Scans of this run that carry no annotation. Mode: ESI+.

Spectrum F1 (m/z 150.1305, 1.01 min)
intense (over 40%): 135.1031
moderate (10 to 40%): 134.0934, 120.0803, 150.1290, 119.0751, 93.0727, 106.0649, 116.9303, 136.1038, 138.9524
faint (up to 10%): 104.0476, 121.0855, 105.0589, 122.0136, 107.0325

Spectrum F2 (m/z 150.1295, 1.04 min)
intense (over 40%): 135.1031, 134.0966
moderate (10 to 40%): 120.0802, 150.1263, 106.0650, 136.1035, 116.9394, 130.9791, 131.9672
faint (up to 10%): 107.9590, 134.8821, 100.9510, 134.9399, 123.0977

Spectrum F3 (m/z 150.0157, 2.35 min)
intense (over 40%): 135.1037
moderate (10 to 40%): 136.1071, 91.0526, 121.0310, 132.9017, 104.0080, 110.0055, 120.0772, 116.9307, 122.0209
faint (up to 10%): 134.0937, 105.0367, 121.0639, 133.9500, 104.9225, 135.0463

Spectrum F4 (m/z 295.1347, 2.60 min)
intense (over 40%): 120.0794
moderate (10 to 40%): 103.0531, 186.0892, 158.0916, 136.0585, 121.0840, 216.9429, 117.9567, 179.0626, 105.0731, 164.0901, 100.9907, 102.0575, 112.0834, 134.9442, 97.9894, 152.0564, 119.0508, 117.9935, 131.0426, 293.1147
faint (up to 10%): 268.9451, 130.0467, 165.0420, 224.0411, 136.0004, 116.9431, 107.0509

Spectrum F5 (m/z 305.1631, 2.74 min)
intense (over 40%): 216.9169, 144.0278, 131.1203, 140.0691, 181.0391, 255.1102, 224.9241, 260.9090, 252.9437, 101.9492, 196.0721, 211.0248, 139.0511, 183.1150, 193.0878, 243.0931, 121.0440, 254.0495, 132.9314, 142.0000, 179.0336, 231.0967
moderate (10 to 40%): 152.0591, 136.0657, 190.7910, 126.0564

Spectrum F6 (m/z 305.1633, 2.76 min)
intense (over 40%): 248.0488, 105.0733, 221.0577, 194.0958, 169.9324, 244.8838, 144.0182, 164.9068, 131.0269, 114.0581, 226.0867, 171.1132, 194.0237, 119.0489, 130.0968, 149.0070, 246.9874, 101.9471, 163.0541, 121.0944, 187.9455, 281.1508, 286.8827, 165.0986, 199.1524, 231.9416, 282.9824, 140.0620

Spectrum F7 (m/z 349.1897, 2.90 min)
intense (over 40%): 97.0678, 196.1444, 277.1006, 259.1469, 272.0911, 136.0749, 157.0916, 109.0639, 159.9079, 259.9485, 130.0854, 171.9941, 206.8906, 266.1199, 345.2244, 195.1256, 215.1032, 262.1576, 288.2122, 308.8934, 341.1797, 253.3108, 335.9103, 205.9241, 172.9952, 195.8714, 223.0594, 343.0387

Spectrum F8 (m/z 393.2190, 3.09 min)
intense (over 40%): 279.1364, 118.0888, 300.8732, 225.0554, 320.1702, 322.9146, 161.0803, 276.1375, 305.9553, 138.0858, 166.0844, 363.1240, 224.9031, 244.9459, 351.1738, 136.0749, 325.1572, 244.2051, 261.1436, 303.0381, 364.1396, 297.0604, 101.0689, 324.0779, 141.1215, 187.1387, 309.1769, 112.0878

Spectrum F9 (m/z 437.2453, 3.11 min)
intense (over 40%): 278.9919, 168.0469, 281.0234, 152.0539, 216.8901, 225.1715, 129.0997, 239.0694, 374.1804, 136.0752, 169.1348, 379.1263, 181.0949, 293.0739, 344.8469, 413.2112, 162.0895, 343.9457, 342.2021, 399.2246, 381.1809, 430.1378, 233.0730, 328.0738, 435.2672, 139.0860, 314.0457, 364.1392

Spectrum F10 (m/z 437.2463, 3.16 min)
intense (over 40%): 209.1265, 175.1167, 158.9956, 229.9753, 197.1267, 274.0676, 340.1878, 219.1412, 146.9779, 351.6586, 193.0959, 333.1365, 227.0991, 183.1094, 353.0147, 206.0755, 216.8961, 329.1383, 309.0543, 209.9245, 161.1383, 226.0745, 435.1347, 329.3441, 353.1286, 250.1059, 302.8509, 347.0423

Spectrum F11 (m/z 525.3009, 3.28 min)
intense (over 40%): 407.8616, 418.0613, 229.1739, 372.1864, 379.8391, 421.2250, 340.8976, 213.0828, 412.2625, 427.2837, 509.2291, 173.1134, 299.1572, 233.1650, 252.1566, 231.0971, 231.2000, 247.1442, 213.1177, 328.8108, 424.9010, 294.1867, 221.1232, 282.8992, 172.7968, 203.1098, 351.2007, 393.9547

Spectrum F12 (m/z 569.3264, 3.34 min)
intense (over 40%): 253.0804, 293.1978, 382.8085, 406.4242, 548.1423, 197.1302, 410.0190, 229.1559, 423.0326, 252.9284, 268.1146, 261.1765, 384.3871, 248.9843, 295.3657, 481.2237, 358.3607, 156.9500, 298.0946, 293.0785, 201.1209, 299.8910, 491.8338, 270.1912, 413.1967, 292.2035, 411.7941, 173.1214

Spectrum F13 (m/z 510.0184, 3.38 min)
intense (over 40%): 354.1908, 345.9208, 187.1037, 385.2614, 449.8846, 107.9675, 364.0075, 398.2166, 459.8466, 463.1686, 462.8731, 460.4912, 158.9634, 384.9217, 236.1038, 426.9752, 508.2191, 125.0976, 173.0846, 247.0660, 439.3098, 166.0823, 508.0576, 268.1145, 338.1948, 390.4351, 454.8456, 191.0691

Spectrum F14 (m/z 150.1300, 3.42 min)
intense (over 40%): 135.1029, 134.0952
moderate (10 to 40%): 107.0737, 136.1051, 120.0789, 125.0462, 106.0644, 122.0752, 137.1053, 104.0496, 130.0582, 93.0669, 91.0601
faint (up to 10%): 135.0230, 91.8671, 136.1399

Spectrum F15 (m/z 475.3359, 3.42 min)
intense (over 40%): 238.8913, 286.9028, 253.1462, 173.0921, 239.8889, 132.0791, 279.1253, 198.9557, 120.0781, 244.9646, 315.0592, 393.1208, 222.9524, 223.0638, 304.1096, 315.8828, 165.0601, 187.1360, 179.0415, 243.1498, 279.0754, 153.0398, 277.0974, 224.0593, 419.1068, 281.1359, 434.8402, 446.1303

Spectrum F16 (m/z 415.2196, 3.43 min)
intense (over 40%): 219.0964
moderate (10 to 40%): 220.1000, 237.1503, 332.0660, 284.0278, 152.0381, 344.9915, 99.9874, 248.1208, 237.1074, 219.1355, 247.0185, 329.3913, 170.0993, 316.0986, 164.0721, 185.0969, 230.9090, 245.0892, 128.1046, 364.1662
faint (up to 10%): 207.1054, 120.0825, 156.0756, 222.0767, 225.0882, 197.9184, 263.8877

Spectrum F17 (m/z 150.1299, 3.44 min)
intense (over 40%): 135.1030, 134.0959
moderate (10 to 40%): 136.1040, 132.0792
faint (up to 10%): 121.0822, 120.0778, 119.0731, 104.0476, 106.0629, 118.0585, 134.9398, 104.0070, 137.0890

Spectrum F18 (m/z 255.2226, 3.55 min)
intense (over 40%): 196.1679, 114.1018, 125.0965
moderate (10 to 40%): 107.0890, 97.1020, 154.1238, 95.0899, 195.1812, 238.1863, 114.1239, 196.1908, 112.1005, 128.1137, 113.1015, 141.1381, 142.9907, 183.0261, 97.0740, 116.9476, 124.1110, 138.1279, 137.1124, 161.0122, 193.9072, 110.0638, 194.0236, 199.1355, 250.9345

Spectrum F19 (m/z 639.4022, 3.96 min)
intense (over 40%): 331.1858
moderate (10 to 40%): 332.1920, 426.3006, 456.4977
faint (up to 10%): 120.0782, 107.9653, 279.1223, 482.8702, 579.2297, 329.1725, 211.1435, 290.1349, 433.2195, 444.8119, 249.1127, 333.1880, 636.2495, 177.0925, 349.2189, 282.8989, 220.9365, 428.3672, 329.2151, 361.2292, 385.8863, 578.2482, 267.1505, 362.7059

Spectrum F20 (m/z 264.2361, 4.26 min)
intense (over 40%): 138.0883, 176.1561, 105.0672, 139.9867, 182.8351, 123.1154, 216.9141, 164.9325, 102.9827, 204.9203, 212.8763, 246.2187, 221.0904, 224.9482, 198.1259, 252.0141, 191.0524, 119.0728, 205.0628, 121.0988, 138.9878, 178.1720, 228.9236, 178.1534, 149.0581, 162.0950, 210.0921, 175.9686

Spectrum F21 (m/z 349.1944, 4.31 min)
intense (over 40%): 200.9822, 191.0716, 217.1192, 195.8799, 345.0842, 204.1262, 221.0518, 201.1315, 139.8878, 145.0207, 179.0683, 347.1800, 138.9174, 242.9660, 291.1357, 144.0756, 268.8902, 313.6586, 311.0346, 168.0267, 214.9663, 220.1444, 190.9447, 151.0815, 112.9894, 180.9776, 225.1601, 129.0684

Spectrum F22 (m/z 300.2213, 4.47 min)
intense (over 40%): 128.0713, 142.0839, 100.0758
moderate (10 to 40%): 129.0726, 188.0866, 117.0787, 143.0910, 233.1126, 136.9186, 145.0204, 195.0115, 256.8938, 189.0929, 120.0627, 192.8829, 145.1019, 220.8650, 254.2147, 243.0989, 243.1331, 255.0589, 162.9140, 150.9834, 276.0743, 210.8885, 184.0692, 158.9930, 190.9474

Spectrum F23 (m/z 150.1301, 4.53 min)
intense (over 40%): 135.1033, 134.0961
moderate (10 to 40%): 120.0796
faint (up to 10%): 136.1072, 106.0657, 105.9934, 122.0974, 121.0866, 137.0053

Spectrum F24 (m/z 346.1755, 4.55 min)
intense (over 40%): 286.1463
moderate (10 to 40%): 270.0273, 111.0789, 172.0675, 271.1928, 127.1089, 285.0454, 301.0877, 199.0683, 220.0766, 339.1102, 126.9653, 182.0932, 159.1139, 288.1427, 233.1314, 297.1912, 322.3073, 126.0945, 97.0621, 105.0326, 131.0658, 210.9874, 287.1497, 95.0861, 148.0030, 183.0639, 232.1449

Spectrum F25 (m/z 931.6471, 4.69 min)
intense (over 40%): 448.3062, 412.2845, 466.3164, 430.2946, 467.3219, 413.2882, 449.3058
moderate (10 to 40%): 431.3041, 523.3281, 448.3784, 547.7781, 429.9683, 337.2491, 472.8640, 800.2201, 412.3995, 533.2819, 450.3275, 477.8671, 488.2996, 762.7964, 794.2524, 662.2527, 773.4694, 155.1052, 459.1848, 363.1723, 842.1631

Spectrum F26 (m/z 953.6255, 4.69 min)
intense (over 40%): 488.2977
moderate (10 to 40%): 489.2997, 802.7104, 488.3981, 802.5977
faint (up to 10%): 820.2168, 446.2191, 510.3025, 809.3211, 837.3359, 479.2429, 507.3127, 687.7636, 744.7871, 653.2185, 209.1154, 414.2810, 696.8331, 119.0598, 793.2872, 505.2528, 373.1811, 834.4188, 729.3774, 808.7155, 457.2209, 924.3249, 430.3123

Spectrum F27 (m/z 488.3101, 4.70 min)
intense (over 40%): 413.2668, 470.2889, 471.2892
moderate (10 to 40%): 414.2732, 351.1331, 129.0684, 171.1210, 414.4063, 97.9916, 332.7303, 469.4813, 335.4002, 141.0956, 282.0993, 319.1385, 209.1383, 284.8907, 359.1554, 105.0682, 256.0711, 376.2104, 412.1568, 430.3039, 472.2668, 351.0398, 415.2900, 431.3242, 433.0371

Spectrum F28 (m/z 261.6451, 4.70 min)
intense (over 40%): 123.0823, 159.0611, 221.1525, 187.1171, 230.1205, 231.1421, 123.1198, 253.1369, 161.1284, 205.0029, 190.0112, 138.0695, 256.8871, 254.2051, 107.0861, 163.1100, 98.9989, 236.0882, 199.0317, 162.9118, 177.9117, 198.9587, 225.1571
moderate (10 to 40%): 221.8633, 221.9108, 222.9110, 139.0558

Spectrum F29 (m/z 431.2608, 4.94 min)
intense (over 40%): 148.1119, 156.1003
moderate (10 to 40%): 271.1338, 372.2474, 266.0391, 173.1316, 226.0540, 291.0339, 142.0760, 237.1628, 331.1313, 299.0846, 93.0709, 194.9953, 375.1714, 139.0723, 250.1503, 310.8312, 258.8783, 149.1140, 182.0985, 420.9223, 157.0994, 235.1351, 236.1708, 238.1478, 247.1408, 297.9808

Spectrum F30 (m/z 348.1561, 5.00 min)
intense (over 40%): 130.0858
moderate (10 to 40%): 131.0881, 219.0349, 237.0426, 121.0985, 263.1635, 172.9295, 211.0619, 234.1223, 197.1377, 192.9297, 123.1173, 186.9995, 264.2398, 315.1257, 139.0038, 287.0843, 214.9161, 247.2120, 163.1070, 190.9501, 84.0832, 143.0951, 254.9856, 301.0798, 123.0775, 212.1098, 244.1083

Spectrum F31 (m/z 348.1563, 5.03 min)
intense (over 40%): 130.0865, 162.0187, 101.9511, 107.0510, 237.1624, 159.0483, 271.1333, 258.9547, 302.9652
moderate (10 to 40%): 147.1203, 129.0682, 260.2437, 162.1302, 167.0707, 224.8881, 183.0232, 293.1695, 103.0289, 131.0860, 346.2641, 206.9249, 285.0919, 176.8962

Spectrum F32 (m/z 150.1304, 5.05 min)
intense (over 40%): 135.1038, 134.0963
moderate (10 to 40%): 150.1280, 120.0803
faint (up to 10%): 136.1073, 115.0559, 106.0637, 105.0707, 94.0662

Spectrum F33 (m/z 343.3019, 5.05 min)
intense (over 40%): 240.2314
moderate (10 to 40%): 183.1708, 241.2350
faint (up to 10%): 109.1035, 141.0768, 91.0546, 166.1694, 236.9301, 209.0493, 44.9741, 142.9742, 131.0840, 263.1387, 117.0704, 169.0992, 239.0640, 96.0823, 100.1120, 214.0862, 231.7388, 240.0404, 254.1451, 256.1956, 215.1796, 199.1442, 147.0822, 187.1118, 224.9394

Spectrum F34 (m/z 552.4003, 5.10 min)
intense (over 40%): 146.1175
moderate (10 to 40%): 173.1290, 155.1027, 371.2575, 301.1741, 491.6787, 105.0689, 313.0739, 119.0851, 149.1334, 209.1482, 151.1477, 194.9314, 428.3289, 263.2064, 104.1005, 133.1037, 219.1387, 522.2770, 100.1130, 101.1162, 144.0733, 265.1408, 336.1846, 139.1122, 109.1007, 147.1178, 424.1174

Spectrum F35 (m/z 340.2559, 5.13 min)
intense (over 40%): 130.0872
moderate (10 to 40%): 146.1181, 126.1012, 135.1110, 239.8861, 151.0694, 157.0994, 179.0684, 177.0925, 177.0633, 131.0887, 185.0078, 283.1906, 281.1709, 179.1090, 237.1720, 260.9189, 133.0991, 271.1567, 239.1192, 193.1073, 253.1433, 107.9756, 163.0699, 303.9538, 142.9741, 284.1187, 285.1569

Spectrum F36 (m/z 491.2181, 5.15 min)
intense (over 40%): 221.1269, 196.0947, 473.1920, 178.0838, 264.1315, 363.1439
moderate (10 to 40%): 474.1894, 195.1151, 446.1999, 408.1617, 380.1814, 278.1531, 254.0977, 297.0996, 391.1399, 463.2129, 388.2015, 218.1124, 252.0896, 222.1288, 167.0476, 400.2026, 335.1545, 308.1488, 335.1242, 169.0435, 414.1750, 317.1143

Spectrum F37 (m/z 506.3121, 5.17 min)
intense (over 40%): 148.1105
moderate (10 to 40%): 149.1136, 173.0778
faint (up to 10%): 425.2690, 417.0108, 387.0985, 263.1606, 218.1171, 467.6668, 231.0510, 357.7381, 394.9615, 133.0872, 372.3235, 100.1088, 229.1491, 289.9920, 318.9923, 223.0949, 130.0649, 266.1880, 286.1479, 445.2267, 481.0910, 453.3938, 421.8040, 438.2871, 452.9532

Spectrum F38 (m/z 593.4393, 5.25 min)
intense (over 40%): 114.1275
moderate (10 to 40%): 468.3510, 369.2762, 210.1470, 115.1266, 341.2755, 370.2813, 593.4474, 160.1316, 593.4329, 114.1049, 261.1455, 377.8668, 256.1904
faint (up to 10%): 184.0777, 381.1157, 375.2214, 440.3652, 495.1266, 356.1895, 226.1616, 387.0873, 258.2318, 307.8593, 309.0477, 182.1521, 448.8040, 194.9368

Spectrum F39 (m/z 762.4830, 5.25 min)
intense (over 40%): 196.1302
moderate (10 to 40%): 746.4375, 745.4539, 609.0762, 113.0571, 525.5793, 714.5648, 500.9537, 287.9726, 347.8960, 628.2975, 288.9174, 307.1787, 357.2269, 550.3432, 148.1168, 604.2037, 717.0727, 619.4888, 451.2823, 411.9306, 704.1016, 263.1610, 337.1046, 722.3905, 197.1354, 716.4280
faint (up to 10%): 356.9073

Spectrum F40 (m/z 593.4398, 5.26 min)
intense (over 40%): 114.1278
moderate (10 to 40%): 369.2715, 370.2753, 210.1492, 373.1812, 341.2837
faint (up to 10%): 165.1626, 158.9608, 440.3539, 474.5014, 182.1576, 532.3815, 350.2164, 432.1432, 295.1738, 363.2292, 540.3508, 115.1285, 370.9166, 415.2903, 323.1797, 434.3305, 477.1844, 511.1841, 373.0697, 208.1237, 342.2866, 127.0887

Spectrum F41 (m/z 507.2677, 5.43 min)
intense (over 40%): 507.2601
moderate (10 to 40%): 488.4104, 188.9294, 435.1733, 505.4278, 358.2325, 415.3312, 159.0914, 377.1636, 330.3716, 218.0766, 265.1086, 375.1873, 389.2798, 489.4181, 505.3115, 245.0804, 459.2067, 473.2542, 304.9091, 505.2522, 152.1134, 425.9807, 423.1470, 338.2022, 438.2510, 489.2549, 444.1411

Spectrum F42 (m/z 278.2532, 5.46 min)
intense (over 40%): 234.2195
moderate (10 to 40%): 235.2216, 276.2427, 151.1255, 145.1069, 119.0928, 121.0330, 205.0940, 149.0604, 260.2247, 164.1384, 178.1451, 218.1673, 99.9874, 105.0669, 131.0838, 244.0653
faint (up to 10%): 162.9219, 161.1283, 147.1132, 162.1227, 134.9375, 150.1241, 261.1051, 262.1384, 114.1239, 221.0488, 149.1187

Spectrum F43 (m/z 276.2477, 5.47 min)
intense (over 40%): 234.2208
moderate (10 to 40%): 235.2239, 217.1982, 105.0693, 192.1738
faint (up to 10%): 160.8861, 111.0852, 232.2064, 151.1297, 175.1538, 136.1131, 218.1999, 197.0852, 133.0998, 212.9257, 107.0903, 148.1168, 119.0880, 162.1228, 170.9571, 213.9230, 130.0788, 96.0862, 149.1189, 151.0572, 212.9490, 260.2121, 135.1010

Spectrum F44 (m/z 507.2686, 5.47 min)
intense (over 40%): 152.9489, 389.9630, 175.0801, 365.2178, 337.2618, 345.8982, 271.1633, 345.0585, 261.0861, 308.2576, 489.4173, 343.1756, 158.9582, 382.1656, 213.1029, 476.0590, 139.0817, 141.1098, 279.0292, 293.1087, 249.2069, 276.1676, 121.0988, 350.1903, 325.1792, 305.2077, 377.7973, 290.0908

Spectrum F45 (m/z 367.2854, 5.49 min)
intense (over 40%): 281.2584, 197.2002
moderate (10 to 40%): 282.2595, 198.2034
faint (up to 10%): 283.2204, 284.2271, 128.0508, 147.0217

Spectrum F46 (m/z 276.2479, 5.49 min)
intense (over 40%): 234.2181
moderate (10 to 40%): 276.2472, 235.2223, 105.0703, 133.1003, 150.1316, 122.0952, 217.1999, 253.0611, 116.0391, 119.0864, 196.0556, 147.1158, 157.1076, 197.0294, 242.1894, 148.1113, 170.9572, 274.2627, 137.1125, 158.9658, 109.0994, 175.1223, 190.1370
faint (up to 10%): 149.1310, 107.0100, 262.1517, 110.1017

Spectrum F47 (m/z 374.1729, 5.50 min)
intense (over 40%): 130.0854
moderate (10 to 40%): 138.0580, 293.0611, 168.0062, 91.0526, 133.0991, 129.0685, 121.0660, 178.0367, 192.0275, 199.1442, 349.0852, 211.1060, 157.0994, 183.0829, 205.0230, 220.0589, 215.0482, 264.1695, 308.8485, 221.8813, 260.8322, 225.1603, 99.0030, 265.1895, 131.0863, 201.0106, 304.9054

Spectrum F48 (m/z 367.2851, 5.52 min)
intense (over 40%): 197.2007, 281.2584
moderate (10 to 40%): 282.2610, 283.2617
faint (up to 10%): 267.0851, 283.2183, 159.9608, 135.1201, 236.9511, 277.1050, 166.1614, 197.1157, 94.0699, 153.0398, 196.8978, 116.1106, 149.0287, 227.1772, 206.9335, 229.1673, 111.1144, 199.9873, 198.2006, 199.1523, 121.0987, 232.9366, 252.1275, 303.1698

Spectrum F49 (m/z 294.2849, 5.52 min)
intense (over 40%): 276.2672
moderate (10 to 40%): 153.1232, 121.1009, 125.0942, 95.0871, 107.0852, 277.2663, 163.0692, 276.2102, 124.1142, 123.1165, 157.1017, 185.1267, 143.0810, 151.1335, 115.9617, 225.0762, 140.9206, 218.9970, 109.1012, 176.9598, 111.0997, 152.1389, 204.9742, 97.9935, 110.0283, 193.0186, 233.1858

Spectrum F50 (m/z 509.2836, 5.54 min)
intense (over 40%): 446.9460, 461.2249, 324.9559, 345.1911, 166.9859, 197.0541, 204.0549, 444.1524, 247.1216, 288.9120, 148.9850, 193.9902, 303.1940, 90.9746, 397.3146, 405.2121, 203.0458, 323.1434, 285.2129, 275.1296, 240.9597, 361.0925, 340.4229, 373.8767, 422.7939, 185.0427, 322.8644, 507.2402

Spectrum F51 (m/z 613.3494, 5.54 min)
intense (over 40%): 511.2687, 173.0816, 597.3329, 473.2509, 282.1291, 511.3138, 121.1008, 352.2038, 358.1411, 587.2700, 385.1940, 283.1362, 296.1931, 448.8836, 362.8418, 413.1833, 458.9411, 220.9303, 348.9919, 385.1393, 441.1586, 193.0627, 237.1472, 333.9581, 596.4401, 350.8866, 611.2631, 337.3819

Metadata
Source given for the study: Scleractinia
Acquired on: maXis
Preparation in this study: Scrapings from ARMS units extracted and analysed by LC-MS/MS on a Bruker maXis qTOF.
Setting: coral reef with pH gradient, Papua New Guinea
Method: maXis qTOF LC-MS
Material: ARMS unit scrapings
Dataset: Papua New Guinea pH gradient ARMS
